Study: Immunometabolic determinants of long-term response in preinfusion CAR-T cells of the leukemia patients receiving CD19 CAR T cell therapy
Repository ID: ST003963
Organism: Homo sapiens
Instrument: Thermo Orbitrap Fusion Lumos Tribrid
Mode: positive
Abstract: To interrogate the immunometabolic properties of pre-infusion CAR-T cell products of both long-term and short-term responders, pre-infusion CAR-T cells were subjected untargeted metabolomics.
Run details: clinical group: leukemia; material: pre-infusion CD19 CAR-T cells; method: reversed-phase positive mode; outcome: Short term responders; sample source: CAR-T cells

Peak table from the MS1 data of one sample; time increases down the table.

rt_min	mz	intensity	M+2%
10.57	245.2489	2.2e5	-
10.57	125.0840	2.2e5	-
10.57	245.2296	1.9e5	-
10.57	966.6289	1.8e5	-
10.57	1210.8114	2.6e5	-
10.57	365.3204	2.6e5	-
10.61	384.3474	2.4e5	-
10.62	338.3419	1.2e6	-
10.62	341.3050	5.8e5	-
10.62	450.3791	5.2e5	-
10.62	120.0556	3.6e5	-
10.62	433.3523	1.9e5	-
10.65	1074.3055	4.2e5	-
10.65	999.2892	2.8e5	-
10.65	781.3889	2.8e5	-
10.65	1147.3258	2.8e5	81
10.65	898.7859	2.8e5	-
10.65	873.7708	2.0e5	-
10.65	1076.3042	1.9e5	-
10.65	893.7997	1.7e5	-
10.65	938.8376	1.5e5	-
10.67	900.8002	3.9e5	-
10.67	601.5194	3.3e5	-
10.67	903.8195	3.0e5	-
10.67	679.4485	2.2e5	-
10.67	604.5385	1.9e5	-
10.68	113.0708	1.4e6	-
10.68	125.0902	1.4e6	-
10.68	124.0889	2.1e5	-
10.69	112.0868	1.3e6	-
10.69	178.1088	7.9e5	-
10.69	203.1038	3.5e5	-
10.69	170.0923	2.8e5	-
10.70	183.0877	3.1e5	-
10.70	208.1192	2.0e5	-
10.70	206.1036	2.1e5	-
10.70	689.4927	1.7e5	-
10.71	190.1088	1.1e6	-
10.71	176.0931	8.1e5	-
10.71	204.1242	6.6e5	-
10.71	188.0931	6.5e5	-
10.71	178.2837	6.1e5	-
10.71	229.1197	4.3e5	-
10.71	231.1355	4.1e5	-
10.71	256.1306	3.7e5	-
10.71	1072.3070	3.4e5	-
10.71	855.4074	2.8e5	48
10.71	892.7952	2.8e5	-
10.71	162.1025	2.8e5	-
10.71	214.2529	2.7e5	-
10.71	872.7703	2.6e5	-
10.71	1075.3048	2.6e5	-
10.71	241.1197	2.5e5	-
10.71	258.1463	2.3e5	-
10.71	146.0713	2.3e5	-
10.71	270.1461	2.2e5	-
10.71	901.8035	2.2e5	-
10.71	423.3835	2.2e5	-
10.71	890.7799	2.2e5	-
10.71	257.1509	2.1e5	-
10.71	233.1511	2.1e5	-
10.71	930.4247	1.8e5	-
10.71	272.1619	1.5e5	-
10.72	694.5208	1.1e6	-
10.72	875.7887	9.9e5	-
10.72	577.5192	7.5e5	-
10.72	850.7844	6.4e5	-
10.72	950.6346	4.6e5	-
10.72	878.8099	4.1e5	-
10.72	849.7735	3.9e5	-
10.72	780.3877	3.8e5	-
10.72	575.5036	3.4e5	-
10.72	1146.3251	2.6e5	-
10.72	667.4796	2.4e5	-
10.72	1149.0713	2.1e5	-
10.72	426.3945	2.0e5	-
10.72	551.5037	1.9e5	-
10.72	899.7862	1.7e5	-
10.72	467.3552	1.7e5	-
10.72	905.8339	1.6e5	-
10.73	966.6294	2.9e5	-
10.74	645.4661	2.7e5	-
10.75	623.4527	2.7e5	-
10.75	696.0252	1.6e5	-
10.76	126.1025	1.1e6	-
10.76	341.3049	6.0e5	-
10.76	167.1290	4.4e5	-
10.76	231.1354	3.9e5	-
10.76	191.1291	3.5e5	-
10.76	154.0975	3.3e5	-
10.76	152.1182	3.0e5	-
10.76	140.1181	3.0e5	-
10.76	245.1511	2.3e5	-
10.76	359.3156	2.2e5	-
10.76	135.0916	1.6e5	-
10.76	220.1557	1.6e5	-
10.76	236.1143	1.6e5	-
10.76	205.1446	1.5e5	-
10.78	854.4063	4.2e5	-
10.78	340.3574	3.4e5	-
